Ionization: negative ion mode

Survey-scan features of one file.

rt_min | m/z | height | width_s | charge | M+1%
0.06 | 183.014 | 1.1e1 | 6 | - | -
0.07 | 146.898 | 6.8e0 | 3 | - | -
0.07 | 147.885 | 4.1e0 | 3 | - | -
0.07 | 467.767 | 3.0e0 | 4 | - | -
0.08 | 178.978 | 9.1e0 | 5 | - | -
0.09 | 145.930 | 8.7e0 | 3 | - | -
0.10 | 104.933 | 4.1e0 | 3 | - | -
0.10 | 611.142 | 2.0e0 | 3 | - | -
0.11 | 336.850 | 3.0e0 | 3 | - | -
0.12 | 116.926 | 2.1e1 | 7 | - | -
0.12 | 195.917 | 5.1e0 | 4 | - | -
0.13 | 116.930 | 1.7e1 | 15 | - | -
0.14 | 162.980 | 1.7e1 | 3 | - | -
0.14 | 150.914 | 5.1e0 | 4 | - | -
0.14 | 129.887 | 4.1e0 | 3 | - | -
0.15 | 134.988 | 1.8e1 | 2 | - | -
0.15 | 235.930 | 5.1e0 | 5 | - | -
0.16 | 117.928 | 4.1e0 | 3 | - | -
0.19 | 263.868 | 8.1e0 | 5 | - | -
0.19 | 101.938 | 6.1e0 | 3 | - | -
0.19 | 173.876 | 1.1e1 | 5 | - | -
0.22 | 102.950 | 2.4e1 | 5 | - | -
0.24 | 156.898 | 5.1e0 | 5 | - | -
0.24 | 229.023 | 4.7e0 | 6 | - | -
0.25 | 118.991 | 8.1e0 | 4 | - | -
0.26 | 162.888 | 8.1e0 | 6 | - | -
0.26 | 161.896 | 4.1e0 | 3 | - | -
0.27 | 105.941 | 3.0e0 | 4 | - | -
0.28 | 145.930 | 1.5e1 | 5 | - | -
0.30 | 174.970 | 2.4e0 | 4 | - | -
0.31 | 162.981 | 1.7e1 | 6 | - | -
0.34 | 146.936 | 1.8e1 | 6 | - | -
0.34 | 152.883 | 2.0e0 | 4 | - | -
0.34 | 250.832 | 2.0e0 | 4 | - | -
0.35 | 117.927 | 3.0e0 | 6 | - | -
0.35 | 129.940 | 3.0e0 | 5 | - | -
0.36 | 104.928 | 4.1e0 | 5 | - | -
0.36 | 458.749 | 3.0e0 | 5 | - | -
0.36 | 173.871 | 1.2e1 | 7 | - | -
0.37 | 134.983 | 1.1e1 | 7 | - | -
0.37 | 161.894 | 5.1e0 | 7 | - | -
0.41 | 185.879 | 2.0e0 | 3 | - | -
0.41 | 102.948 | 2.9e1 | 21 | - | -
0.41 | 206.972 | 2.6e1 | 6 | - | -
0.42 | 156.897 | 5.1e0 | 4 | - | -
0.44 | 210.936 | 3.0e0 | 7 | - | -
0.45 | 180.972 | 3.0e0 | 6 | - | -
0.46 | 150.907 | 6.1e0 | 5 | - | -
0.46 | 105.935 | 4.1e0 | 8 | - | -
0.46 | 232.039 | 3.0e0 | 4 | - | -
0.46 | 172.864 | 3.0e0 | 5 | - | -
0.46 | 469.771 | 4.1e0 | 5 | - | -
0.47 | 180.899 | 8.1e0 | 5 | - | -
0.47 | 132.866 | 3.0e0 | 4 | - | -
0.48 | 134.992 | 1.2e1 | 4 | - | -
0.49 | 162.980 | 1.4e1 | 6 | - | -
0.49 | 125.874 | 2.0e0 | 5 | - | -
0.50 | 146.939 | 1.8e1 | 8 | - | -
0.50 | 159.896 | 5.1e0 | 5 | - | -
0.51 | 136.861 | 3.0e0 | 4 | - | -
0.52 | 134.987 | 1.1e1 | 6 | - | -
0.52 | 160.896 | 5.7e0 | 3 | - | -
0.52 | 116.927 | 1.9e1 | 10 | - | -
0.52 | 190.928 | 1.9e1 | 7 | - | -
0.52 | 186.881 | 4.1e0 | 4 | - | -
0.53 | 642.659 | 2.0e0 | 4 | - | -
0.54 | 115.926 | 4.1e0 | 5 | - | -
0.55 | 182.902 | 2.0e0 | 8 | - | -
0.56 | 307.852 | 4.1e0 | 4 | - | -
0.56 | 174.876 | 4.1e0 | 5 | - | -
0.56 | 156.899 | 3.0e0 | 5 | - | -
0.57 | 146.941 | 1.8e1 | 5 | - | -
0.57 | 116.933 | 1.3e1 | 5 | - | -
0.57 | 145.927 | 8.1e0 | 3 | - | -
0.58 | 117.930 | 4.1e0 | 8 | - | -
0.59 | 161.899 | 3.0e0 | 4 | - | -
0.60 | 144.894 | 5.4e0 | 3 | - | -
0.60 | 112.987 | 4.1e0 | 6 | - | -
0.60 | 210.939 | 4.1e0 | 3 | - | -
0.61 | 138.013 | 4.1e0 | 7 | - | -
0.61 | 207.918 | 3.0e0 | 4 | - | -
0.63 | 190.926 | 1.0e1 | 3 | - | -
0.64 | 173.875 | 1.2e1 | 3 | - | -
0.64 | 533.693 | 3.0e0 | 4 | - | -
0.65 | 103.922 | 1.0e1 | 3 | - | -
0.66 | 178.977 | 1.9e1 | 3 | - | -
0.66 | 134.860 | 5.0e0 | 6 | - | -
0.67 | 156.892 | 6.2e0 | 4 | - | -
0.71 | 458.876 | 3.3e1 | 3 | - | -
0.71 | 924.740 | 2.8e1 | 3 | - | -
0.71 | 865.802 | 2.1e1 | 2 | - | -
0.72 | 808.752 | 3.7e1 | 4 | 1 | 39
0.72 | 428.916 | 3.6e1 | 3 | - | -
0.72 | 1265.688 | 3.0e1 | 3 | - | -
0.72 | 557.875 | 2.8e1 | 3 | - | -
0.72 | 1368.657 | 2.4e1 | 2 | - | -
0.73 | 1010.763 | 3.3e1 | 2 | - | -
0.73 | 1086.806 | 3.3e1 | 2 | - | -
0.73 | 1238.712 | 3.2e1 | 3 | - | -
0.73 | 1253.695 | 2.7e1 | 3 | - | -
0.73 | 308.909 | 2.5e1 | 5 | - | -
0.73 | 1839.543 | 1.4e1 | 3 | - | -
0.74 | 1362.691 | 3.3e1 | 3 | - | -
0.74 | 1395.646 | 2.5e1 | 3 | - | -
0.74 | 178.952 | 1.9e1 | 4 | - | -
0.87 | 153.998 | 2.6e1 | 3 | - | -
0.87 | 187.979 | 1.9e1 | 4 | - | -
0.87 | 105.016 | 8.1e0 | 3 | - | -
0.88 | 367.102 | 2.7e1 | 3 | - | -
0.88 | 517.143 | 2.7e1 | 3 | - | -
0.89 | 454.740 | 9.1e0 | 3 | - | -
0.90 | 705.949 | 1.6e1 | 3 | - | -
0.91 | 215.065 | 2.7e1 | 3 | - | -
0.93 | 876.023 | 3.4e1 | 6 | - | -
0.93 | 129.018 | 3.0e1 | 4 | - | -
0.96 | 906.979 | 3.5e1 | 4 | - | -
0.96 | 575.008 | 3.4e1 | 6 | - | -
0.96 | 937.981 | 3.7e1 | 3 | - | -
0.96 | 495.972 | 3.5e1 | 5 | - | -
0.99 | 323.024 | 3.3e1 | 4 | - | -
0.99 | 651.881 | 2.3e1 | 3 | - | -
0.99 | 748.872 | 2.0e1 | 6 | - | -
0.99 | 149.914 | 1.4e1 | 4 | - | -
1.00 | 713.885 | 2.5e1 | 4 | - | -
1.00 | 700.791 | 2.4e1 | 4 | - | -
1.00 | 633.904 | 2.2e1 | 5 | - | -
1.00 | 1064.882 | 1.8e1 | 4 | - | -
1.00 | 821.761 | 1.4e1 | 2 | - | -
1.00 | 613.926 | 1.4e1 | 5 | - | -
1.01 | 738.909 | 2.2e1 | 5 | - | -
1.01 | 168.886 | 9.9e0 | 5 | - | -
1.01 | 1062.904 | 2.9e1 | 4 | - | -
1.01 | 854.065 | 2.1e1 | 4 | - | -
1.01 | 163.058 | 1.9e1 | 4 | - | -
1.02 | 195.808 | 2.5e1 | 3 | - | -
1.02 | 116.926 | 1.6e1 | 4 | - | -
1.02 | 138.892 | 1.5e1 | 3 | - | -
1.03 | 197.807 | 3.0e1 | 3 | - | -
1.03 | 718.157 | 2.1e1 | 3 | - | -
1.03 | 186.858 | 1.9e1 | 5 | - | -
1.03 | 648.102 | 1.3e1 | 5 | - | -
1.04 | 162.837 | 1.9e1 | 4 | - | -
1.04 | 614.947 | 1.2e1 | 5 | - | -
1.04 | 145.015 | 1.1e1 | 4 | - | -
1.05 | 199.801 | 1.2e1 | 5 | - | -
1.06 | 702.808 | 8.1e0 | 5 | - | -
1.07 | 259.020 | 2.3e1 | 6 | - | -
1.07 | 775.051 | 1.8e1 | 3 | - | -
1.07 | 195.029 | 1.2e1 | 3 | - | -
1.08 | 624.884 | 1.2e1 | 3 | - | -
1.08 | 551.917 | 1.0e1 | 4 | - | -
1.08 | 736.848 | 8.1e0 | 6 | - | -
1.09 | 549.921 | 3.3e1 | 4 | - | -
1.09 | 142.998 | 2.4e1 | 19 | - | -
1.09 | 497.969 | 2.1e1 | 8 | - | -
1.09 | 564.870 | 1.9e1 | 6 | - | -
1.09 | 168.891 | 1.9e1 | 3 | - | -
1.09 | 585.960 | 1.7e1 | 4 | - | -
1.09 | 178.839 | 1.1e1 | 3 | - | -
1.09 | 767.840 | 7.1e0 | 2 | - | -
1.10 | 794.038 | 3.3e1 | 5 | - | -
1.11 | 248.842 | 2.6e1 | 9 | - | -
1.12 | 620.959 | 1.0e1 | 4 | - | -
1.12 | 640.943 | 1.0e1 | 5 | - | -
1.12 | 451.973 | 9.1e0 | 3 | - | -
1.12 | 151.889 | 7.1e0 | 4 | - | -
1.12 | 595.896 | 5.1e0 | 5 | - | -
1.13 | 152.900 | 2.1e1 | 5 | - | -
1.14 | 721.087 | 2.4e1 | 4 | - | -
1.14 | 122.892 | 6.1e0 | 7 | - | -
1.14 | 317.867 | 5.1e0 | 3 | - | -
1.14 | 213.874 | 5.1e0 | 4 | - | -
1.15 | 116.928 | 1.7e1 | 21 | - | -
1.16 | 183.015 | 1.0e1 | 4 | - | -
1.16 | 441.992 | 9.1e0 | 3 | - | -
1.17 | 503.161 | 2.0e1 | 4 | - | -
1.18 | 254.077 | 3.6e1 | 8 | - | -
1.18 | 295.898 | 6.7e0 | 4 | - | -
1.18 | 175.028 | 2.3e1 | 4 | - | -
1.18 | 436.040 | 1.7e1 | 8 | - | -
1.18 | 338.068 | 1.6e1 | 5 | - | -
1.18 | 112.986 | 1.4e1 | 8 | - | -
1.18 | 173.015 | 6.1e0 | 6 | - | -
1.19 | 330.033 | 1.5e1 | 4 | - | -
1.19 | 345.918 | 7.1e0 | 2 | - | -
1.19 | 159.892 | 4.1e0 | 5 | - | -
1.20 | 307.080 | 3.8e1 | 10 | - | -
1.20 | 288.063 | 1.8e1 | 5 | - | -
1.21 | 389.953 | 4.5e0 | 3 | - | -
1.22 | 145.060 | 8.1e0 | 4 | - | -
1.23 | 346.032 | 1.7e1 | 5 | - | -
1.23 | 381.985 | 1.1e1 | 4 | - | -
1.23 | 145.065 | 8.1e0 | 8 | - | -
1.23 | 156.899 | 5.3e0 | 4 | - | -
1.23 | 128.033 | 2.2e1 | 9 | - | -
1.23 | 160.887 | 6.1e0 | 5 | - | -
1.23 | 146.943 | 3.0e0 | 3 | - | -
1.26 | 361.992 | 1.3e1 | 3 | - | -
1.27 | 566.044 | 2.6e1 | 5 | - | -
1.28 | 229.032 | 5.1e0 | 4 | - | -
1.29 | 152.904 | 1.4e1 | 12 | - | -
1.29 | 162.889 | 8.1e0 | 5 | - | -
1.29 | 102.948 | 6.1e0 | 2 | - | -
1.29 | 666.940 | 5.1e0 | 4 | - | -
1.29 | 463.966 | 7.9e0 | 6 | - | -
1.30 | 259.015 | 1.1e1 | 4 | - | -
1.30 | 295.902 | 5.1e0 | 4 | - | -
1.31 | 163.060 | 2.3e1 | 3 | - | -
1.31 | 503.145 | 1.8e1 | 4 | - | -
1.32 | 457.953 | 1.6e1 | 5 | - | -
1.33 | 438.027 | 1.9e1 | 5 | - | -
1.33 | 127.051 | 7.1e0 | 2 | - | -
1.34 | 354.994 | 9.3e0 | 5 | - | -
1.34 | 145.013 | 6.2e0 | 3 | - | -
1.37 | 160.005 | 1.3e1 | 7 | - | -
1.37 | 440.031 | 4.1e0 | 4 | - | -
1.38 | 142.998 | 7.1e0 | 6 | - | -
1.39 | 115.005 | 9.1e0 | 6 | - | -
1.40 | 330.040 | 2.9e1 | 4 | - | -
1.40 | 444.996 | 6.1e0 | 4 | - | -
1.40 | 495.904 | 6.1e0 | 4 | - | -
1.40 | 111.019 | 4.1e0 | 5 | - | -
1.40 | 424.026 | 1.4e1 | 2 | - | -
1.40 | 620.006 | 1.0e1 | 4 | - | -
1.40 | 347.037 | 1.0e1 | 4 | - | -
1.41 | 479.946 | 1.7e1 | 5 | - | -
1.41 | 183.013 | 1.5e1 | 4 | - | -
1.41 | 144.048 | 7.1e0 | 3 | - | -
1.42 | 494.930 | 7.1e0 | 8 | - | -
1.43 | 336.062 | 1.3e1 | 3 | - | -
1.43 | 426.019 | 1.0e1 | 5 | - | -
1.44 | 346.031 | 3.6e1 | 7 | - | -
1.44 | 458.962 | 9.0e0 | 3 | - | -
1.44 | 111.006 | 3.0e0 | 4 | - | -
1.45 | 273.088 | 3.7e1 | 6 | - | -
1.45 | 765.044 | 1.5e1 | 4 | - | -
1.45 | 273.093 | 3.5e1 | 9 | - | -
1.46 | 457.970 | 3.4e1 | 3 | - | -
1.46 | 689.066 | 3.4e1 | 6 | - | -
1.46 | 653.117 | 3.1e1 | 4 | - | -
1.46 | 635.118 | 1.8e1 | 6 | - | -
1.46 | 289.071 | 1.5e1 | 4 | - | -
1.46 | 613.167 | 1.2e1 | 3 | - | -
1.46 | 290.058 | 1.0e1 | 4 | - | -
1.46 | 958.206 | 9.1e0 | 6 | - | -
1.46 | 1014.120 | 8.1e0 | 5 | - | -
1.46 | 229.016 | 5.1e0 | 6 | - | -
1.47 | 328.057 | 3.6e1 | 6 | - | -
1.47 | 314.999 | 3.5e1 | 7 | - | -
1.47 | 230.954 | 2.5e1 | 7 | - | -
1.48 | 764.027 | 2.3e1 | 3 | - | -
1.48 | 801.991 | 2.1e1 | 5 | - | -
1.48 | 135.056 | 1.9e1 | 6 | - | -
1.48 | 274.093 | 1.8e1 | 6 | - | -
1.48 | 456.952 | 1.6e1 | 4 | - | -
1.48 | 551.037 | 1.4e1 | 5 | - | -
1.48 | 1027.078 | 9.1e0 | 3 | - | -
1.48 | 377.121 | 9.1e0 | 5 | - | -
1.48 | 703.075 | 6.1e0 | 5 | - | -
1.49 | 457.959 | 2.9e1 | 3 | - | -
1.49 | 665.095 | 1.0e1 | 5 | - | -
1.49 | 102.950 | 8.1e0 | 5 | - | -
1.50 | 408.010 | 9.1e0 | 4 | - | -
1.51 | 662.095 | 2.3e1 | 4 | - | -
1.51 | 971.150 | 1.1e1 | 4 | - | -
1.51 | 1007.136 | 1.2e1 | 4 | - | -
1.51 | 814.012 | 6.1e0 | 3 | - | -
1.51 | 348.035 | 4.1e0 | 5 | - | -
1.53 | 191.017 | 2.2e1 | 6 | - | -
1.53 | 785.985 | 3.0e0 | 5 | - | -
1.54 | 191.026 | 1.7e1 | 5 | - | -
1.54 | 142.997 | 9.1e0 | 5 | - | -
1.55 | 578.010 | 2.1e1 | 6 | - | -
1.55 | 377.035 | 9.2e0 | 5 | - | -
1.55 | 103.926 | 6.1e0 | 6 | - | -
1.55 | 161.043 | 5.1e0 | 5 | - | -
1.56 | 593.966 | 1.1e1 | 5 | - | -
1.56 | 812.977 | 8.1e0 | 5 | - | -
1.57 | 102.947 | 1.3e1 | 4 | - | -
1.58 | 341.115 | 2.0e1 | 4 | - | -
1.58 | 662.106 | 1.5e1 | 2 | - | -
1.61 | 161.889 | 6.7e0 | 5 | - | -
1.61 | 244.934 | 5.1e0 | 3 | - | -
1.62 | 103.921 | 1.0e1 | 4 | - | -
1.62 | 112.992 | 6.1e0 | 5 | - | -
1.62 | 678.872 | 2.0e0 | 4 | - | -
1.62 | 125.869 | 3.0e0 | 4 | - | -
1.63 | 183.014 | 1.2e1 | 5 | - | -
1.64 | 311.930 | 4.1e0 | 6 | - | -
1.64 | 345.857 | 3.0e0 | 2 | - | -
1.65 | 617.952 | 8.1e0 | 5 | - | -
1.66 | 111.007 | 1.8e1 | 4 | - | -
1.66 | 259.016 | 5.4e0 | 6 | - | -
1.66 | 220.889 | 2.0e0 | 3 | - | -
1.67 | 116.930 | 1.6e1 | 6 | - | -
1.68 | 266.894 | 1.3e1 | 4 | - | -
1.68 | 470.857 | 8.1e0 | 3 | - | -
1.69 | 318.986 | 1.6e1 | 5 | - | -
1.69 | 170.936 | 1.5e1 | 3 | - | -
1.69 | 359.036 | 1.3e1 | 5 | - | -
1.69 | 422.016 | 1.2e1 | 4 | - | -
1.69 | 222.898 | 6.1e0 | 6 | - | -
1.70 | 515.951 | 3.6e1 | 3 | - | -
1.70 | 160.897 | 1.0e1 | 4 | - | -
1.70 | 152.962 | 9.1e0 | 7 | - | -
1.70 | 156.890 | 9.1e0 | 3 | - | -
1.71 | 284.930 | 3.6e1 | 6 | - | -
1.71 | 515.941 | 2.9e1 | 5 | - | -
1.71 | 445.939 | 2.7e1 | 5 | - | -
1.71 | 400.941 | 1.3e1 | 6 | - | -
1.71 | 215.938 | 9.1e0 | 4 | - | -
1.71 | 142.945 | 5.1e0 | 5 | - | -
1.72 | 158.895 | 5.1e0 | 4 | - | -
1.73 | 388.992 | 1.7e1 | 7 | - | -
1.73 | 115.002 | 3.3e1 | 8 | - | -
1.74 | 183.007 | 1.1e1 | 3 | - | -
1.74 | 152.890 | 7.1e0 | 3 | - | -
1.77 | 111.009 | 9.1e0 | 6 | - | -
1.78 | 172.960 | 3.0e0 | 4 | - | -
1.78 | 102.947 | 9.1e0 | 4 | - | -
1.78 | 134.862 | 6.1e0 | 4 | - | -
1.79 | 162.888 | 8.1e0 | 4 | - | -
1.80 | 100.074 | 7.1e0 | 3 | - | -
1.82 | 102.055 | 2.0e1 | 4 | - | -
1.82 | 120.993 | 1.2e1 | 3 | - | -
1.82 | 141.866 | 4.1e0 | 4 | - | -
1.82 | 586.001 | 3.0e0 | 4 | - | -
1.83 | 183.017 | 1.8e1 | 14 | - | -
1.83 | 540.054 | 1.0e1 | 3 | - | -
1.83 | 633.179 | 6.1e0 | 3 | - | -
1.84 | 130.042 | 4.1e0 | 5 | - | -
1.84 | 206.917 | 3.0e0 | 4 | - | -
1.84 | 120.999 | 1.3e1 | 4 | - | -
1.85 | 116.927 | 2.1e1 | 7 | - | -
1.85 | 331.948 | 1.1e1 | 4 | - | -
1.85 | 159.902 | 6.1e0 | 4 | - | -
1.86 | 629.219 | 8.1e0 | 5 | - | -
1.86 | 122.895 | 4.1e0 | 5 | - | -
1.87 | 102.949 | 1.2e1 | 5 | - | -
1.87 | 217.862 | 4.1e0 | 5 | - | -
1.88 | 565.047 | 2.1e1 | 15 | - | -
1.88 | 128.968 | 7.1e0 | 4 | - | -
1.89 | 631.163 | 3.6e1 | 2 | - | -
1.89 | 664.058 | 3.6e1 | 4 | - | -
1.89 | 306.073 | 2.5e1 | 8 | - | -
1.89 | 117.021 | 1.9e1 | 3 | - | -
1.89 | 163.037 | 1.0e1 | 3 | - | -
1.89 | 150.041 | 8.1e0 | 4 | - | -
1.90 | 554.057 | 2.1e1 | 4 | - | -
1.90 | 144.956 | 4.1e0 | 3 | - | -
1.91 | 172.954 | 1.8e1 | 4 | - | -
1.91 | 709.101 | 9.1e0 | 7 | - | -
1.91 | 117.933 | 8.1e0 | 5 | - | -
1.92 | 183.011 | 1.3e1 | 8 | - | -
1.92 | 160.899 | 6.1e0 | 8 | - | -
1.94 | 1242.386 | 2.7e1 | 5 | - | -
1.94 | 147.031 | 1.2e1 | 3 | - | -
1.94 | 152.902 | 9.1e0 | 3 | - | -
1.94 | 773.221 | 9.1e0 | 6 | - | -
1.95 | 134.991 | 1.0e1 | 2 | - | -
1.95 | 178.050 | 1.7e1 | 4 | - | -
1.95 | 103.920 | 1.1e1 | 6 | - | -
1.97 | 115.921 | 4.8e0 | 5 | - | -
1.98 | 102.953 | 1.3e1 | 4 | - | -
1.98 | 698.092 | 9.4e0 | 3 | - | -
1.99 | 102.947 | 1.4e1 | 5 | - | -
1.99 | 462.030 | 1.1e1 | 4 | - | -
2.00 | 777.214 | 8.1e0 | 4 | - | -
2.00 | 132.868 | 5.1e0 | 5 | - | -
2.00 | 1080.331 | 1.2e1 | 3 | - | -
2.01 | 1160.849 | 1.9e1 | 5 | - | -
2.04 | 116.933 | 2.2e1 | 6 | - | -
2.04 | 1160.341 | 1.3e1 | 3 | 1 | 83
2.04 | 779.243 | 9.1e0 | 6 | - | -
2.05 | 1313.399 | 1.9e1 | 5 | - | -
2.06 | 161.044 | 2.8e1 | 10 | - | -
2.06 | 306.080 | 1.5e1 | 5 | - | -
2.06 | 1466.902 | 1.4e1 | 3 | - | -
2.07 | 130.087 | 2.4e1 | 4 | - | -
2.07 | 1467.431 | 1.3e1 | 5 | - | -
2.09 | 1079.319 | 3.3e1 | 9 | - | -
2.09 | 1619.993 | 1.4e1 | 2 | - | -
2.09 | 1007.802 | 1.1e1 | 6 | - | -
2.11 | 1233.348 | 1.4e1 | 5 | - | -
2.11 | 152.896 | 1.0e1 | 5 | - | -
2.11 | 1232.379 | 1.9e1 | 4 | 1 | 84
2.11 | 1160.358 | 1.1e1 | 3 | - | -
2.12 | 1385.434 | 2.4e1 | 6 | - | -
2.12 | 1259.300 | 5.1e0 | 4 | - | -
2.13 | 1538.475 | 1.0e1 | 3 | - | -
2.13 | 1241.312 | 5.1e0 | 3 | - | -
2.14 | 1539.938 | 6.1e0 | 4 | - | -
2.14 | 927.258 | 5.1e0 | 5 | - | -
2.15 | 1151.858 | 5.1e0 | 6 | - | -
2.16 | 611.140 | 3.1e1 | 3 | - | -
2.18 | 113.025 | 1.5e1 | 5 | - | -
2.20 | 1539.466 | 6.9e0 | 4 | - | -
2.21 | 161.046 | 2.5e1 | 5 | - | -
2.21 | 164.893 | 5.1e0 | 4 | - | -
2.22 | 1320.407 | 3.0e0 | 2 | - | -
